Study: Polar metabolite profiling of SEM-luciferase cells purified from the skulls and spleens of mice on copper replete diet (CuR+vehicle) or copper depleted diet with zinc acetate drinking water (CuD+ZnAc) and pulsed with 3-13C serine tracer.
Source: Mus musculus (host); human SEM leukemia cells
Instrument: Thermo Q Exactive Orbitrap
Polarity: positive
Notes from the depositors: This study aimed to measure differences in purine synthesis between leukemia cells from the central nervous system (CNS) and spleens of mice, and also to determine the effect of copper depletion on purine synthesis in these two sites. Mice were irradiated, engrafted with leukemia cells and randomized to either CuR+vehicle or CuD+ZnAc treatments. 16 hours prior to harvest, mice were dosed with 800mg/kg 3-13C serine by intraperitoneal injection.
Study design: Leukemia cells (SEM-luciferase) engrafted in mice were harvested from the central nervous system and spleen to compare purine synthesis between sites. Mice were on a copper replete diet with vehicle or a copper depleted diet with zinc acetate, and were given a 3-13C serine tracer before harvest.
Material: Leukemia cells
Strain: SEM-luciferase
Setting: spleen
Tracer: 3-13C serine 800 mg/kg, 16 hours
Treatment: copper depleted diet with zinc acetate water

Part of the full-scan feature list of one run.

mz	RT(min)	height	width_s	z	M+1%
215.064	7.66	2.9e5	24	-	-
71.073	7.68	7.1e5	7	-	-
114.054	7.68	4.9e5	31	-	-
227.134	7.68	4.6e5	10	-	-
91.713	7.68	3.7e5	13	-	-
288.115	7.68	3.3e5	13	-	-
405.186	7.68	2.6e5	19	-	-
78.067	7.70	5.6e5	14	-	-
141.998	7.70	5.1e5	17	-	-
166.062	7.70	4.4e5	13	-	-
385.134	7.70	3.3e5	10	-	-
261.597	7.72	5.7e5	11	-	-
367.075	7.72	4.5e5	19	-	-
145.169	7.72	4.2e5	26	-	-
129.065	7.72	4.2e5	16	-	-
111.055	7.72	3.2e5	24	-	-
91.714	7.72	2.6e5	13	-	-
86.096	7.74	6.6e5	9	-	-
153.089	7.74	4.1e5	13	-	-
221.015	7.74	4.0e5	16	-	-
400.232	7.74	3.9e5	23	-	-
190.129	7.74	3.7e5	10	-	-
431.122	7.74	3.2e5	7	-	-
458.281	7.74	3.1e5	11	-	-
198.184	7.74	2.7e5	6	-	-
723.480	7.74	2.5e5	22	-	-
442.338	7.74	2.4e5	7	-	-
634.118	7.74	2.4e5	10	-	-
158.164	7.76	5.2e5	25	-	-
157.169	7.76	3.1e5	16	-	-
152.047	7.76	3.0e5	26	-	-
190.107	7.76	2.8e5	26	-	-
172.132	7.78	6.6e5	123	-	-
257.997	7.78	6.1e5	13	-	-
211.017	7.78	5.8e5	14	-	-
676.030	7.78	5.8e5	18	-	-
205.189	7.78	3.6e5	23	-	-
665.130	7.78	3.5e5	13	-	-
226.118	7.78	2.9e5	24	-	-
283.101	7.80	5.9e5	13	-	-
116.106	7.80	4.2e5	42	-	-
117.138	7.80	4.0e5	33	-	-
427.049	7.80	3.9e5	16	-	-
687.114	7.80	1.9e5	8	-	-
240.191	7.80	1.4e5	7	-	-
354.320	7.81	4.7e5	17	-	-
176.138	7.81	3.6e5	17	-	-
487.168	7.81	3.5e5	13	-	-
377.147	7.81	3.5e5	14	-	-
380.148	7.81	3.4e5	170	-	-
312.103	7.81	2.8e5	16	-	-
155.106	7.81	1.9e5	22	-	-
116.143	7.81	1.6e5	40	-	-
178.058	7.81	1.4e5	13	-	-
102.091	7.81	1.4e5	13	-	-
115.122	7.83	8.0e5	29	-	-
131.081	7.83	4.7e5	10	-	-
232.087	7.83	3.9e5	36	-	-
290.259	7.83	2.1e5	16	-	-
297.123	7.83	2.0e5	18	-	-
506.224	7.83	2.0e5	17	-	-
124.039	7.83	1.5e5	14	-	-
845.410	7.83	1.3e5	11	-	-
123.080	7.83	1.0e5	14	-	-
681.450	7.85	2.3e5	45	-	-
91.052	7.85	2.0e5	13	-	-
254.101	7.85	1.8e5	23	-	-
189.195	7.85	1.7e5	16	-	-
156.137	7.85	1.6e5	9	-	-
101.115	7.85	1.1e5	13	-	-
252.072	7.87	4.1e5	17	-	-
302.232	7.87	3.8e5	17	-	-
212.163	7.87	3.1e5	115	-	-
281.130	7.87	3.0e5	23	-	-
209.151	7.87	2.5e5	29	-	-
117.102	7.87	2.3e5	26	-	-
370.312	7.87	2.2e5	9	-	-
112.075	7.87	1.8e5	19	-	-
250.982	7.87	1.7e5	25	-	-
175.147	7.87	1.7e5	17	-	-
194.084	7.87	1.5e5	9	-	-
228.227	7.87	1.4e5	7	-	-
225.068	7.87	1.3e5	7	-	-
443.279	7.87	1.2e5	5	-	-
412.367	7.89	7.7e5	21	-	-
620.402	7.89	5.3e5	32	1	37
377.031	7.89	4.9e5	28	-	-
141.065	7.89	4.4e5	5	-	-
526.397	7.89	3.7e5	24	-	-
227.208	7.89	3.4e5	21	-	-
170.117	7.89	3.2e5	23	-	-
435.194	7.89	2.8e5	13	-	-
472.310	7.89	2.8e5	17	-	-
198.148	7.89	2.6e5	21	-	-
92.059	7.89	2.6e5	10	-	-
350.310	7.89	2.5e5	13	-	-
388.234	7.89	2.4e5	13	-	-
128.143	7.89	2.3e5	18	-	-
217.079	7.89	2.1e5	11	-	-
282.123	7.89	1.9e5	9	-	-
582.955	7.89	1.9e5	9	-	-
614.449	7.89	1.8e5	22	-	-
142.122	7.89	1.8e5	14	-	-
269.203	7.89	1.6e5	9	-	-
167.081	7.89	1.5e5	11	-	-
158.117	7.89	1.5e5	9	-	-
142.086	7.89	1.4e5	11	-	-
146.080	7.89	1.3e5	11	-	-
752.481	7.89	1.2e5	16	-	-
219.054	7.89	1.1e5	9	-	-
358.055	7.91	7.5e5	22	-	-
419.059	7.91	6.1e5	28	-	-
286.239	7.91	5.6e5	17	-	-
184.180	7.91	4.8e5	32	-	-
285.085	7.91	3.1e5	18	-	-
150.026	7.91	2.4e5	10	-	-
208.168	7.91	2.2e5	11	-	-
146.092	7.91	1.7e5	16	-	-
80.947	7.91	1.3e5	13	-	-
144.138	7.91	1.3e5	10	-	-
193.001	7.91	1.2e5	10	-	-
444.282	7.91	1.1e5	9	-	-
428.359	7.93	5.1e5	19	-	-
186.196	7.93	4.4e5	40	-	-
431.359	7.93	2.5e5	16	-	-
173.200	7.93	2.3e5	18	-	-
366.281	7.93	1.9e5	14	-	-
247.160	7.93	1.7e5	19	-	-
256.169	7.93	1.5e5	14	-	-
680.116	7.93	1.4e5	7	-	-
188.127	7.93	1.0e5	11	-	-
247.088	7.95	2.4e5	19	-	-
463.062	7.95	2.3e5	13	-	-
214.030	7.95	2.0e5	16	-	-
224.125	7.95	1.7e5	6	-	-
216.192	7.95	1.7e5	14	-	-
230.023	7.95	1.6e5	13	-	-
305.086	7.95	1.6e5	8	-	-
202.100	7.95	1.4e5	6	-	-
236.993	7.95	1.4e5	5	-	-
392.014	7.97	2.4e5	7	-	-
315.068	7.99	7.8e5	9	-	-
386.007	7.99	2.6e5	9	-	-
323.081	7.99	2.2e5	25	-	-
207.016	7.99	2.1e5	21	-	-
380.317	7.99	1.7e5	9	-	-
122.084	7.99	1.7e5	18	-	-
146.117	7.99	9.5e4	6	-	-
219.992	8.01	3.1e5	16	-	-
182.164	8.01	2.6e5	37	-	-
695.100	8.01	2.4e5	6	-	-
152.070	8.01	2.3e5	22	-	-
298.028	8.01	2.0e5	6	-	-
154.099	8.01	1.8e5	17	-	-
119.085	8.01	1.7e5	36	-	-
211.069	8.01	1.6e5	9	-	-
135.101	8.01	1.4e5	11	-	-
169.057	8.02	6.2e5	7	-	-
215.068	8.02	5.3e5	8	-	-
495.037	8.02	3.5e5	7	-	-
367.131	8.02	2.3e5	16	-	-
157.133	8.02	1.4e5	6	-	-
686.064	8.04	4.0e5	10	-	-
236.972	8.04	3.1e5	8	-	-
180.101	8.04	1.9e5	14	-	-
120.044	8.04	1.7e5	16	-	-
420.296	8.04	1.4e5	16	-	-
458.074	8.06	5.6e5	10	-	-
426.025	8.06	4.3e5	14	-	-
543.941	8.06	3.3e5	19	-	-
810.568	8.06	3.1e5	47	-	-
583.081	8.06	2.9e5	11	-	-
182.080	8.06	2.4e5	48	-	-
321.065	8.06	1.5e5	8	-	-
200.183	8.06	1.4e5	18	-	-
114.110	8.06	1.3e5	9	-	-
97.026	8.06	1.1e5	10	-	-
399.013	8.08	3.7e5	11	-	-
598.065	8.08	3.4e5	9	-	-
132.101	8.08	3.3e5	25	-	-
232.038	8.08	2.8e5	38	-	-
708.096	8.08	2.3e5	7	-	-
131.085	8.08	2.0e5	11	-	-
650.433	8.08	1.9e5	13	-	-
132.056	8.08	1.8e5	24	-	-
158.080	8.08	1.7e5	11	-	-
559.124	8.08	1.4e5	15	-	-
126.028	8.10	7.4e5	11	-	-
104.102	8.10	6.5e5	19	-	-
130.053	8.10	6.1e5	23	-	-
130.056	8.10	4.7e5	13	-	-
348.032	8.10	3.1e5	14	-	-
322.063	8.10	2.1e5	32	-	-
130.042	8.10	1.9e5	10	-	-
196.060	8.10	1.9e5	14	-	-
305.038	8.10	1.8e5	17	-	-
210.194	8.10	1.8e5	22	-	-
206.064	8.12	7.4e5	5	-	-
110.027	8.12	7.4e5	13	-	-
73.076	8.12	5.8e5	7	-	-
